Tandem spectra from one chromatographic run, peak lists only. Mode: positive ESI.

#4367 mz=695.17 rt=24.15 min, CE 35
        MZ  INTENSITY
    680.34       33.7
    678.25       11.2
    677.38       30.7
    676.09        9.4
    667.39       21.3
    663.06       77.1
    659.10      100.0
    656.49       21.8
    631.39        9.9
    627.38       13.7
    607.07       21.6
    595.73       13.1
    590.80       12.7
    574.12       21.9
    538.29       29.5
    533.16        9.9
    447.14       11.9
    446.47       30.7
    398.14       10.6
    355.21       10.2
    327.10        9.6
    284.18       16.0

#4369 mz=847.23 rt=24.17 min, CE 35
        MZ  INTENSITY
    829.01        7.2
    509.07       10.5
    491.06        8.6
    389.19       21.5
    347.18      100.0
    338.92       13.0
    332.05       13.3
    321.15        5.6

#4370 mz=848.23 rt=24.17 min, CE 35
        MZ  INTENSITY
    830.04       15.4
    816.31        5.1
    686.05       12.5
    668.09        6.8
    510.17       15.0
    508.91       11.8
    492.06       12.5
    490.97        8.1
    483.14        4.9
    473.00        5.9
    390.19       31.3
    389.18       19.2
    348.07       92.1
    347.09      100.0
    346.42        6.8
    340.12        8.7
    338.99       10.8
    333.21       14.2
    332.17       14.1
    322.22        7.5
    321.11        6.3

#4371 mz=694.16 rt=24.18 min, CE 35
        MZ  INTENSITY
    676.31       71.1
    662.31      100.0
    658.44       35.8
    644.17       30.6
    636.30       39.9
    620.41       29.1
    552.35       19.0
    547.23       44.6
    544.30       57.5
    537.22       68.8
    529.51       57.0
    504.99       23.0
    494.27       22.6
    486.94       33.7
    484.97       32.6
    446.26       36.6
    377.30       25.1
    359.25       30.1
    338.17       17.8
    321.00       61.8
    311.03       25.4
    213.39       50.3

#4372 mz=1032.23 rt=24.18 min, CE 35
        MZ  INTENSITY
   1023.13       46.5
    862.18      100.0
    718.97       30.8
    671.81       54.9
    343.93       33.4
    321.92        6.3

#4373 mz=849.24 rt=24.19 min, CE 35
        MZ  INTENSITY
    831.91       11.2
    830.86       14.1
    814.20       12.1
    804.79       11.6
    791.50       10.0
    716.25        7.1
    511.18       11.1
    509.86       15.7
    493.20       13.8
    492.07       10.5
    491.01        7.8
    391.10       26.6
    390.26       33.4
    389.04       20.2
    349.16       38.1
    348.15       48.6
    347.13      100.0
    346.04        7.6
    341.28        7.6
    339.31       14.0
    333.14        7.2
    318.25        9.9

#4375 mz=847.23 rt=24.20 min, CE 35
        MZ  INTENSITY
    828.85       10.3
    509.12        9.7
    491.11        7.4
    389.16       18.8
    347.14      100.0
    339.10       14.4
    332.12       13.3
    321.26        5.3

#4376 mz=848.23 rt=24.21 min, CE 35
        MZ  INTENSITY
    829.87       21.2
    794.20        6.5
    681.63        4.1
    668.36        5.7
    524.19        6.4
    522.95        5.0
    510.14       11.3
    509.18       15.8
    492.20        7.5
    484.08        7.2
    464.91        4.0
    390.09       16.8
    389.03       15.3
    348.13       91.6
    347.21      100.0
    346.11        8.9
    340.13       20.4
    339.16       16.1
    333.14       14.5
    332.03       28.5

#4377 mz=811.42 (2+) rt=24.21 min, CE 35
        MZ  INTENSITY
   1222.54        7.1
   1165.59       12.0
   1164.75        7.3
   1066.54        5.1
    793.35        4.5
    788.46       16.2
    736.94      100.0
    728.09        5.5
    722.99       13.8
    680.96       11.3
    680.24       36.6
    666.21       11.6

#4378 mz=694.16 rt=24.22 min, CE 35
        MZ  INTENSITY
    676.24      100.0
    666.26        7.4
    662.19       21.5
    658.65       10.9
    650.05        6.4
    644.01        8.4
    638.98        5.9
    601.63        5.8
    590.39        9.1
    553.74       14.9
    547.45       61.9
    537.27       23.7
    527.27        6.2
    500.39        6.4
    484.85       28.9
    484.24       15.3
    466.72       20.4
    446.23       12.4
    320.99       56.1
    311.11        6.6
    293.13        5.9
    201.44        5.7

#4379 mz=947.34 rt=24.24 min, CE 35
        MZ  INTENSITY
    915.69       23.9
    909.84       13.4
    906.37      100.0
    903.27       17.4
    857.12       61.6
    845.52       17.9
    785.23       52.7
    772.37       21.3
    714.52       19.4
    708.14       45.7
    632.25       16.8
    609.36       16.4
    608.42       22.6

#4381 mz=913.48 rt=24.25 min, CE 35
        MZ  INTENSITY
    895.46       33.5
    851.47       16.2
    737.43       10.2
    733.25       13.3
    697.51       33.2
    665.61       14.8
    553.93      100.0
    521.19       15.5
    373.21       26.0
    347.20        6.9

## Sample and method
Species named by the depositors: Spinacia oleracea
MS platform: LTQ-FT (Thermo Fisher Scientific)
This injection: tissue: leaf; cultivar: Nihon; organism: Spinacia oleracea
Dataset: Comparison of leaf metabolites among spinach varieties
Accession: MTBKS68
